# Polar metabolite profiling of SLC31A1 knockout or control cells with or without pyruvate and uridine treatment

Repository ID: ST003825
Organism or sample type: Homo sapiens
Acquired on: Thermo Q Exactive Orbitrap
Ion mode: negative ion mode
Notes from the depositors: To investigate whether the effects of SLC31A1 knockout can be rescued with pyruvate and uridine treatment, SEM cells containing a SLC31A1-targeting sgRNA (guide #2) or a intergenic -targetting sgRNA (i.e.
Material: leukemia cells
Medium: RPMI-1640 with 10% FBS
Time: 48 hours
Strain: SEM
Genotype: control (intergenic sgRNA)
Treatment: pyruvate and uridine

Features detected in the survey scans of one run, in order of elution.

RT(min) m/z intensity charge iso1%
6.00 156.001 6.8e5 - -
6.00 306.843 4.6e5 - -
6.01 395.183 1.2e6 - -
6.01 396.022 8.2e5 - -
6.01 409.044 5.4e5 - -
6.01 270.042 3.4e5 - -
6.02 152.985 9.5e5 - -
6.02 164.018 6.5e5 - -
6.04 154.015 9.7e5 - -
6.04 153.989 7.0e5 - -
6.04 200.013 5.4e5 - -
6.04 310.977 4.2e5 - -
6.04 228.008 4.0e5 - -
6.04 108.003 3.5e5 - -
6.04 76.748 3.2e5 - -
6.06 258.004 1.0e6 - -
6.07 106.996 1.1e6 - -
6.07 154.996 7.2e5 - -
6.07 153.946 5.1e5 - -
6.07 98.994 3.6e5 - -
6.07 278.998 2.9e5 - -
6.09 130.023 4.9e5 - -
6.09 189.979 4.0e5 - -
6.09 287.041 3.5e5 - -
6.09 587.996 3.5e5 - -
6.09 428.935 3.0e5 - -
6.12 87.996 9.7e5 - -
6.12 108.003 6.9e5 - -
6.12 71.014 6.6e5 - -
6.12 594.979 6.5e5 - -
6.12 184.023 4.3e5 - -
6.14 395.036 1.5e6 - -
6.14 395.926 8.4e5 - -
6.14 395.914 8.2e5 - -
6.16 395.051 7.6e5 - -
6.17 88.107 4.7e5 - -
6.19 258.088 1.5e6 - -
6.19 409.044 1.3e6 - -
6.19 306.967 1.3e6 - -
6.19 395.941 1.0e6 - -
6.19 307.000 1.0e6 - -
6.19 416.947 7.9e5 - -
6.19 277.996 7.7e5 - -
6.19 94.996 7.2e5 - -
6.19 198.002 6.6e5 - -
6.19 174.002 6.2e5 - -
6.19 201.021 5.9e5 - -
6.19 164.018 5.8e5 - -
6.19 258.026 5.7e5 - -
6.19 205.974 5.7e5 - -
6.19 167.988 5.7e5 - -
6.19 94.981 5.1e5 - -
6.19 138.991 4.2e5 - -
6.19 154.047 3.7e5 - -
6.22 123.994 5.2e5 - -
6.22 813.926 4.2e5 - -
6.27 306.971 1.3e6 - -
6.27 812.924 1.1e6 - -
6.27 154.963 1.0e6 - -
6.27 152.985 8.7e5 - -
6.27 286.920 3.8e5 - -
6.27 395.757 2.6e5 - -
6.27 306.841 2.5e5 - -
6.28 394.744 4.3e5 - -
6.29 106.996 7.2e5 - -
6.29 258.977 5.5e5 - -
6.31 306.967 6.2e5 - -
6.31 137.105 4.2e5 - -
6.31 134.007 3.9e5 - -
6.31 156.001 3.3e5 - -
6.33 396.022 4.0e5 - -
6.34 154.985 9.8e5 - -
6.34 288.917 2.5e5 - -
6.36 153.993 5.9e5 - -
6.36 156.996 3.1e5 - -
6.38 258.099 1.1e5 - -
6.39 257.970 4.7e5 - -
6.39 123.009 2.8e5 - -
6.39 319.003 1.5e5 - -
6.41 379.978 4.4e5 - -
6.41 395.190 2.8e5 - -
6.41 378.970 2.6e5 - -
6.41 118.030 2.2e5 - -
6.41 216.015 1.8e5 - -
6.41 244.007 1.3e5 - -
6.41 307.126 1.2e5 - -
6.44 234.034 2.4e5 - -
6.44 335.017 1.9e5 - -
6.44 230.009 1.3e5 - -
6.44 184.961 9.1e4 - -
6.46 395.948 6.5e5 - -
6.46 248.973 2.9e5 - -
6.46 172.025 2.4e5 - -
6.46 221.067 2.1e5 - -
6.46 139.005 1.7e5 - -
6.46 218.024 1.6e5 - -
6.46 828.897 1.2e5 - -
6.46 84.332 1.2e5 - -
6.46 417.950 1.0e5 - -
6.48 584.977 2.5e5 - -
6.49 112.004 9.3e4 - -
6.49 413.084 7.4e4 - -
6.51 759.974 1.1e6 1 51
6.51 71.014 3.6e5 - -
6.51 113.024 1.5e5 - -
6.51 100.012 1.3e5 - -
6.51 131.035 8.9e4 - -
6.54 135.030 6.2e5 - -
6.54 322.981 1.1e5 - -
6.54 114.020 9.7e4 - -
6.54 177.997 9.0e4 - -
6.54 284.268 8.2e4 - -
6.56 75.009 8.0e5 - -
6.56 126.986 2.0e5 - -
6.56 200.998 1.9e5 - -
6.56 436.046 1.4e5 - -
6.56 170.020 1.2e5 - -
6.56 179.056 1.1e5 - -
6.56 139.998 1.0e5 - -
6.56 164.035 8.8e4 - -
6.59 246.023 8.6e5 - -
6.59 166.015 2.2e5 - -
6.59 141.019 2.0e5 - -
6.59 776.963 1.3e5 - -
6.59 608.977 1.3e5 - -
6.59 212.002 1.3e5 - -
6.59 201.982 1.3e5 - -
6.59 159.030 9.5e4 - -
6.59 129.039 8.9e4 - -
6.61 537.009 7.1e5 1 24
6.61 555.022 7.0e5 1 23
6.61 145.014 1.1e6 - -
6.61 187.022 2.9e5 - -
6.61 154.003 2.5e5 - -
6.61 144.030 1.6e5 - -
6.61 191.039 1.2e5 - -
6.61 261.010 1.1e5 - -
6.61 74.025 1.1e5 - -
6.61 271.035 1.1e5 - -
6.61 125.002 8.1e4 - -
6.64 115.076 8.5e4 - -
6.66 287.041 8.4e5 - -
6.66 426.937 7.3e5 - -
6.66 316.040 3.7e5 - -
6.66 382.965 3.1e5 - -
6.66 136.040 2.8e5 - -
6.66 161.036 2.6e5 - -
6.66 108.003 1.9e5 - -
6.66 369.003 1.7e5 - -
6.66 199.023 1.4e5 - -
6.66 129.031 1.2e5 - -
6.66 199.170 1.1e5 - -
6.66 198.041 1.1e5 - -
6.66 366.970 1.1e5 - -
6.66 218.028 1.1e5 - -
6.66 307.048 1.0e5 - -
6.66 217.035 1.0e5 - -
6.66 183.030 9.3e4 - -
6.66 162.020 8.9e4 - -
6.66 160.062 8.1e4 - -
6.69 217.021 1.1e6 - -
6.69 726.997 9.3e5 1 34
6.69 780.953 2.4e5 1 42
6.69 175.013 2.1e5 - -
6.69 553.004 2.0e5 - -
6.69 112.012 1.4e5 - -
6.69 144.002 1.3e5 - -
6.69 247.011 1.2e5 - -
6.71 75.009 1.5e6 - -
6.71 384.976 2.2e5 1 19
6.74 273.976 1.4e6 1 19
6.74 275.980 1.2e6 - -
6.74 303.975 1.2e6 - -
6.74 154.963 6.9e5 - -
6.74 261.980 6.8e5 - -
6.74 232.974 4.3e5 - -
6.74 135.056 4.3e5 - -
6.74 154.984 3.9e5 - -
6.74 242.982 3.5e5 - -
6.74 233.982 3.4e5 - -
6.74 586.993 3.2e5 1 25
6.74 335.017 3.1e5 - -
6.74 164.989 2.4e5 - -
6.74 274.000 2.2e5 - -
6.74 289.038 1.9e5 - -
6.74 274.057 1.9e5 - -
6.74 154.996 1.8e5 - -
6.74 222.982 1.8e5 - -
6.74 134.007 1.5e5 - -
6.74 415.010 1.4e5 - -
6.74 153.946 1.4e5 - -
6.74 197.977 1.3e5 - -
6.74 165.020 1.3e5 - -
6.74 96.009 1.2e5 - -
6.74 814.921 1.2e5 - -
6.74 151.994 1.1e5 - -
6.74 199.018 1.1e5 - -
6.74 167.988 1.0e5 - -
6.74 140.024 9.8e4 - -
6.74 171.103 8.0e4 - -
